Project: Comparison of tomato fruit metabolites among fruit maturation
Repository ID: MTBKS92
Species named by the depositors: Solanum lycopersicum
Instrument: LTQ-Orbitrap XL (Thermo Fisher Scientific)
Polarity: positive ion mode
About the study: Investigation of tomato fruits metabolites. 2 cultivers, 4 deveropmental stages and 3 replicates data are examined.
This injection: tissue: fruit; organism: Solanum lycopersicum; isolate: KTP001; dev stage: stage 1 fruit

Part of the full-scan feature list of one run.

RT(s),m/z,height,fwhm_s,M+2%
3571,102.093,3.3e4,27,-
3573,199.266,5.4e4,26,-
3573,578.262,3.5e4,57,-
3576,235.176,7.3e4,26,-
3576,578.101,3.9e4,17,-
3578,629.503,2.4e5,57,-
3578,497.424,1.9e5,63,-
3578,578.242,3.7e4,26,-
3580,283.175,6.1e4,63,-
3580,327.101,5.2e4,7,-
3580,578.190,3.8e4,16,-
3581,199.269,8.6e4,12,-
3581,578.047,3.8e4,9,-
3581,578.035,3.2e4,9,-
3583,239.149,9.8e4,68,-
3583,327.086,4.7e4,18,-
3585,585.477,2.3e5,61,-
3585,110.020,4.7e4,21,-
3587,327.095,4.9e4,16,-
3589,567.447,5.2e4,57,-
3590,123.080,1.3e5,340,-
3597,199.272,5.1e4,5,-
3597,327.201,3.4e4,70,-
3599,195.123,1.1e5,74,-
3601,392.345,8.2e4,56,-
3601,578.213,4.0e4,15,-
3601,578.298,3.4e4,22,-
3603,151.097,1.6e5,71,-
3603,235.176,6.8e4,24,-
3603,199.269,6.1e4,39,-
3603,498.427,3.8e4,28,-
3605,479.394,8.3e4,59,-
3607,578.391,3.7e4,18,-
3610,327.110,4.1e4,11,-
3612,453.398,1.6e5,66,-
3612,578.309,3.6e4,30,-
3614,235.177,7.6e4,15,-
3616,435.368,1.6e5,62,-
3620,409.372,6.9e4,60,-
3620,818.413,3.5e4,17,-
3627,578.349,3.3e4,23,-
3627,578.406,3.1e4,19,-
3629,578.458,3.4e4,36,-
3633,347.316,1.8e5,62,-
3633,436.400,3.8e4,44,-
3633,256.082,3.7e4,16,-
3633,392.373,3.6e4,64,-
3633,578.531,3.1e4,32,-
3637,364.342,1.7e5,57,-
3637,235.184,1.0e5,10,-
3637,327.094,4.7e4,33,-
3639,578.434,3.4e4,12,-
3647,130.526,3.2e4,30,-
3649,107.070,6.8e4,61,-
3650,578.349,3.4e4,17,-
3652,237.087,1.0e5,1687,-
3652,303.289,3.4e4,61,-
3654,578.563,3.2e4,30,-
3658,190.065,3.2e4,14,-
3659,578.240,3.2e4,31,-
3661,780.554,7.9e4,151,-
3661,578.407,3.6e4,27,-
3664,578.285,3.7e4,26,-
3664,190.051,3.6e4,45,-
3664,578.364,3.2e4,15,-
3666,327.114,6.1e4,45,-
3666,282.290,4.4e4,10,-
3666,190.054,3.9e4,45,-
3666,282.294,3.8e4,19,-
3666,181.130,3.8e4,21,-
3666,190.048,3.6e4,47,-
3666,190.070,3.3e4,47,-
3666,235.190,3.2e4,22,-
3667,282.270,6.4e4,26,-
3667,190.066,3.9e4,47,-
3667,282.266,3.7e4,22,-
3667,123.117,3.4e4,34,-
3667,578.260,3.3e4,11,-
3669,282.284,2.1e5,8,-
3669,282.273,1.7e5,10,-
3669,235.184,1.3e5,24,-
3669,235.176,9.5e4,17,-
3669,282.286,5.5e4,28,-
3669,578.442,5.4e4,6,-
3669,102.093,4.6e4,14,-
3669,121.101,3.9e4,96,-
3669,376.045,3.9e4,8,-
3669,378.043,3.5e4,48,-
3669,149.133,3.5e4,22,-
3669,376.030,3.1e4,38,-
3671,563.551,5.8e4,16,-
3671,235.170,3.3e4,33,-
3672,382.204,4.5e4,21,-
3672,135.117,4.0e4,27,-
3672,578.315,4.0e4,8,-
3672,125.096,3.9e4,28,-
3674,327.125,5.6e4,5,-
3674,190.058,3.9e4,47,-
3674,190.062,3.8e4,47,-
3674,190.074,3.4e4,49,-
3674,190.045,3.4e4,44,-
3674,190.078,3.3e4,45,-
3675,199.267,6.8e4,45,-
3675,578.233,5.0e4,16,-
3675,190.042,3.2e4,43,-
3682,235.186,6.6e4,24,-
3682,578.453,3.3e4,23,-
3683,327.109,4.3e4,45,-
3683,578.438,3.3e4,12,-
3687,625.276,8.1e4,69,-
3689,199.263,3.1e4,19,-
3692,327.102,4.4e4,7,-
3692,578.291,3.2e4,7,-
3694,578.611,3.3e4,14,-
3700,327.128,3.3e4,14,-
3702,327.136,4.2e4,12,-
3702,143.034,4.0e4,15,-
3702,578.534,3.9e4,14,-
3704,199.270,7.2e4,17,-
3704,104.107,3.8e4,19,-
3705,195.088,1.2e5,27,-
3705,372.347,5.7e4,21,-
3705,327.107,3.2e4,12,-
3707,199.272,5.3e4,8,-
3707,235.175,4.9e4,36,-
3709,578.138,4.1e4,10,-
3709,472.247,3.2e4,377,-
3711,578.256,3.3e4,12,-
3713,235.171,3.2e4,60,-
3715,199.266,4.8e4,17,-
3719,199.268,6.7e4,28,-
3719,171.102,5.0e4,84,-
3719,578.366,4.9e4,28,-
3721,327.119,4.4e4,7,-
3723,270.279,9.3e4,24,-
3723,199.270,7.4e4,6,-
3723,578.436,3.8e4,22,-
3723,578.466,3.5e4,47,-
3723,578.280,3.3e4,13,-
3725,578.379,3.1e4,19,-
3728,327.113,5.2e4,17,-
3732,265.253,3.2e4,31,-
3741,578.129,3.2e4,13,-
3743,199.265,6.3e4,9,-
3746,578.349,4.2e4,15,-
3750,235.176,7.6e4,38,-
3752,327.100,5.0e4,19,-
3756,199.269,4.9e4,10,-
3756,327.110,4.9e4,12,-
3760,195.088,1.1e5,442,-
3760,199.270,5.8e4,29,-
3764,235.190,3.8e4,12,-
3766,327.124,5.0e4,6,-
3766,422.347,3.2e4,38,-
3768,611.287,1.1e5,2551,-
3770,578.390,3.3e4,10,-
3774,199.275,5.6e4,12,-
3779,199.272,6.8e4,23,-
3781,354.337,1.7e5,21,-
3781,123.080,1.3e5,1047,-
3785,199.276,6.9e4,8,-
3785,336.326,5.8e4,15,-
3785,327.096,5.7e4,21,-
3785,578.363,3.4e4,19,-
3787,578.568,3.1e4,33,-
3789,327.082,4.3e4,12,-
3797,199.272,7.0e4,27,-
3799,578.469,3.2e4,23,-
3799,578.521,3.1e4,23,-
3802,578.620,3.2e4,23,-
3804,199.268,5.4e4,14,-
3804,578.586,4.6e4,12,-
3806,235.175,6.9e4,35,-
3812,578.725,4.4e4,8,-
3814,199.274,5.0e4,14,-
3814,327.103,3.8e4,6,-
3816,235.184,8.9e4,18,-
3816,235.175,7.7e4,27,-
3816,235.186,6.6e4,18,-
3816,378.043,3.1e4,27,-
3816,578.361,3.1e4,18,-
3824,327.098,4.8e4,25,-
3828,540.947,4.2e4,39,-
3828,111.020,3.9e4,21,-
3828,535.271,3.1e4,29,-
3832,309.988,3.5e4,12,-
3832,578.668,3.2e4,27,-
3841,578.511,3.6e4,29,-
3845,327.109,4.8e4,25,-
3845,578.444,3.8e4,31,-
3847,235.176,7.3e4,8,-
3851,578.481,3.8e4,14,-
3853,235.176,1.0e5,14,-
3853,327.099,6.0e4,10,-
3861,282.222,4.2e4,31,-
3861,578.431,3.3e4,17,-
3862,327.111,4.6e4,10,-
3862,578.328,3.7e4,27,-
3864,327.118,3.3e4,8,-
3868,578.533,3.8e4,10,-
